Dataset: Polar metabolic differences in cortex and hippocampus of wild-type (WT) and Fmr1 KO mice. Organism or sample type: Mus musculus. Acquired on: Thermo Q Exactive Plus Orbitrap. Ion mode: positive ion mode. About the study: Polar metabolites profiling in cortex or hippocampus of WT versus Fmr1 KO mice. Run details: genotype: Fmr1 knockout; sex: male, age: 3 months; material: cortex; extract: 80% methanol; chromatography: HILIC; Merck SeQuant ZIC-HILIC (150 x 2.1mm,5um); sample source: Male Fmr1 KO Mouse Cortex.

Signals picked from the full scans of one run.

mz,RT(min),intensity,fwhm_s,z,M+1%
118.086,1.94,5.7e6,12,-,-
74.097,1.94,5.0e6,26,-,-
155.154,1.94,3.1e6,7,1,9
146.980,1.94,2.8e6,10,-,-
157.079,1.94,2.6e6,12,1,5
215.154,1.94,2.1e6,6,1,15
104.107,1.94,1.8e6,7,-,-
86.097,1.94,1.2e6,9,-,-
185.111,1.94,9.7e5,13,-,-
172.112,1.94,7.8e5,6,-,-
279.093,1.94,7.6e5,6,1,18
136.062,1.94,7.1e5,15,-,-
103.956,1.94,6.7e5,13,-,-
344.279,1.97,7.8e5,16,1,23
226.180,1.99,1.7e6,9,1,13
244.190,1.99,6.3e5,7,-,-
223.154,2.02,5.9e5,9,-,-
156.138,2.04,1.7e6,10,1,10
316.248,2.04,6.1e5,10,1,19
275.106,2.07,1.8e6,6,1,11
218.084,2.07,1.2e6,4,-,-
274.092,2.07,1.1e6,6,-,-
657.235,2.07,8.3e5,7,1,28
239.148,2.09,1.0e6,6,-,-
288.217,2.09,8.3e5,6,-,-
204.069,2.09,7.1e5,7,-,-
462.190,2.09,6.8e5,4,-,-
195.123,2.11,9.5e5,17,-,-
171.113,2.14,2.2e6,63,-,-
260.185,2.16,1.4e6,20,1,14
219.080,2.19,1.3e6,31,1,8
171.113,2.21,2.3e6,22,-,-
113.108,2.21,1.4e6,12,-,-
114.092,2.33,1.4e6,26,1,7
162.058,2.33,6.1e5,38,1,8
171.149,2.48,6.0e6,9,-,-
113.108,2.48,1.6e6,29,-,-
215.154,2.50,1.3e6,13,-,-
139.123,2.50,6.0e5,25,-,-
104.107,2.60,2.4e6,6,1,5
171.113,2.65,1.7e6,10,-,-
144.982,2.67,3.0e6,6,1,13
123.055,2.70,2.3e7,6,1,7
111.092,2.70,9.3e5,32,-,-
146.980,2.72,3.6e6,7,1,5
183.078,2.72,2.8e6,356,-,-
298.097,2.72,8.3e5,29,-,-
103.956,2.72,8.0e5,7,-,-
114.092,2.72,7.0e5,36,-,-
113.108,2.77,1.6e6,7,-,-
80.050,2.77,7.7e5,6,-,-
88.076,2.82,3.6e6,30,-,-
171.149,2.87,7.3e6,20,-,-
158.096,2.87,4.3e6,28,1,12
155.154,2.87,3.2e6,6,1,9
215.154,2.87,1.9e6,4,1,13
111.092,2.87,1.6e6,4,1,7
144.982,2.89,2.7e6,6,-,-
146.980,2.89,1.2e6,6,-,-
279.093,2.89,6.0e5,10,-,-
123.055,2.91,3.2e8,10,-,-
124.052,2.94,2.6e6,12,-,-
113.108,2.94,1.5e6,7,-,-
88.076,2.99,3.1e6,11,-,-
123.061,2.99,1.3e6,20,-,-
80.050,3.01,2.7e6,14,1,10
123.055,3.03,4.2e8,7,1,7
96.045,3.03,6.9e5,22,-,-
119.060,3.03,6.1e5,19,-,-
124.052,3.06,3.3e6,7,1,8
123.052,3.08,3.0e6,20,-,-
123.063,3.11,1.0e6,12,-,-
123.046,3.11,6.0e5,22,-,-
167.093,3.13,8.3e5,23,-,-
123.051,3.18,1.6e6,6,-,-
139.123,3.18,9.4e5,39,-,-
171.149,3.20,7.9e6,33,-,-
74.097,3.20,4.4e6,19,-,-
144.982,3.20,4.1e6,10,1,5
246.170,3.20,2.3e6,56,1,14
104.107,3.20,1.6e6,9,-,-
86.097,3.20,8.9e5,6,-,-
88.076,3.23,3.4e6,12,-,-
158.096,3.23,3.1e6,12,-,-
155.154,3.23,2.1e6,12,-,-
157.079,3.23,1.9e6,13,1,7
215.154,3.23,1.8e6,7,1,12
153.066,3.23,1.1e6,25,-,-
113.108,3.25,1.5e6,6,-,-
114.066,3.27,3.3e6,51,-,-
250.093,3.27,1.2e6,20,1,11
205.064,3.27,6.2e5,30,-,-
104.071,3.30,1.2e6,51,1,6
113.108,3.32,1.8e6,39,-,-
139.123,3.42,8.7e5,13,-,-
116.071,3.47,6.4e5,20,-,-
104.107,3.52,8.3e5,12,-,-
144.982,3.54,4.8e6,10,1,5
103.956,3.54,6.9e5,7,-,-
139.123,3.56,8.2e5,9,-,-
114.092,3.56,6.8e5,23,-,-
159.100,3.66,6.0e5,6,-,-
114.092,3.73,6.5e5,45,1,8
113.108,3.76,2.4e6,16,-,-
150.055,3.78,1.1e6,10,-,-
139.123,3.78,9.6e5,9,-,-
232.154,3.90,1.6e7,48,1,11
144.982,3.90,1.1e7,6,-,-
171.149,3.90,1.0e7,42,-,-
158.096,3.90,6.0e6,6,-,-
146.980,3.90,5.3e6,9,-,-
155.154,3.90,5.0e6,6,1,8
104.107,3.90,4.6e6,4,1,5
88.076,3.90,4.0e6,9,-,-
111.092,3.90,3.7e6,6,1,7
114.066,3.90,3.6e6,19,-,-
215.154,3.90,3.4e6,4,1,13
86.097,3.90,2.5e6,6,-,-
139.123,3.90,1.9e6,32,-,-
150.055,3.90,1.5e6,7,1,8
130.159,3.90,1.1e6,35,1,13
100.112,3.90,9.5e5,79,1,6
172.112,3.90,7.6e5,6,-,-
114.128,3.90,6.8e5,6,-,-
75.100,3.90,6.7e5,6,-,-
271.074,3.93,1.9e6,39,1,13
168.065,3.93,1.2e6,20,1,9
150.055,3.95,1.5e6,9,1,8
144.982,4.00,1.2e6,6,-,-
150.055,4.02,1.2e6,9,-,-
113.108,4.05,1.9e6,16,-,-
268.116,4.07,1.6e6,33,1,11
268.084,4.09,7.8e5,33,-,-
269.101,4.12,3.8e6,33,-,-
268.089,4.12,2.2e6,30,1,10
290.086,4.12,6.8e5,23,-,-
268.080,4.12,6.2e5,16,-,-
114.066,4.14,2.6e6,7,-,-
270.109,4.14,2.6e6,30,-,-
146.980,4.14,1.6e6,6,-,-
268.123,4.14,8.4e5,24,-,-
268.092,4.17,1.8e6,27,-,-
137.059,4.17,6.1e5,42,-,-
479.191,4.19,1.9e6,33,1,25
268.104,4.21,3.1e8,30,1,11
136.062,4.21,3.2e7,45,1,0
272.096,4.21,1.4e6,24,2,26
372.077,4.21,1.1e6,42,-,-
294.100,4.21,8.7e5,32,-,-
137.065,4.24,1.7e6,45,-,-
162.112,4.24,1.4e6,22,-,-
178.123,4.29,1.1e7,66,1,13
162.112,4.31,1.6e6,16,-,-
191.048,4.41,1.3e6,22,1,7
144.982,4.43,8.0e6,4,1,4
149.023,4.43,1.2e6,187,-,-
120.081,4.45,1.6e6,6,-,-
134.027,4.45,7.0e5,14,-,-
139.050,4.45,6.2e5,19,-,-
166.086,4.48,1.8e6,7,-,-
74.097,4.50,7.6e6,12,1,5
158.096,4.50,4.9e6,10,1,12
86.097,4.50,8.5e5,6,-,-
88.022,4.50,7.4e5,33,-,-
171.149,4.53,6.0e6,37,-,-
155.154,4.53,3.2e6,10,1,9
111.092,4.53,2.9e6,6,1,7
157.079,4.53,2.7e6,7,-,-
113.108,4.53,2.5e6,19,-,-
139.123,4.53,1.7e6,27,1,10
141.066,4.53,1.4e6,7,-,-
185.111,4.53,1.0e6,7,1,11
104.107,4.53,8.6e5,7,-,-
114.092,4.53,6.8e5,213,-,-
279.093,4.53,6.4e5,9,1,22
146.980,4.55,1.5e6,9,-,-
202.107,4.57,1.9e6,36,1,10
220.118,4.60,4.0e7,37,1,10
215.154,4.60,3.5e6,10,1,14
111.092,4.60,2.1e6,12,-,-
184.097,4.60,8.5e5,39,-,-
98.985,4.65,1.2e6,62,-,-
121.084,4.65,6.4e5,9,-,-
123.055,4.67,3.6e6,33,-,-
114.066,4.69,4.0e7,22,1,4
218.139,4.69,1.7e7,32,1,11
166.072,4.69,1.1e6,23,-,-
242.100,4.72,2.3e6,27,-,-
144.982,4.72,1.7e6,6,-,-
146.980,4.72,7.2e5,6,-,-
245.149,4.77,7.4e5,32,1,13
241.154,4.81,5.8e6,33,1,13
123.055,4.81,2.5e6,9,-,-
113.035,4.81,1.9e6,9,-,-
120.081,4.84,3.0e7,10,1,9
171.076,4.84,7.3e5,35,-,-
113.108,4.86,2.6e6,7,-,-
158.118,4.86,1.6e6,25,1,9
118.065,4.86,7.8e5,13,-,-
166.086,4.89,2.7e7,17,1,10
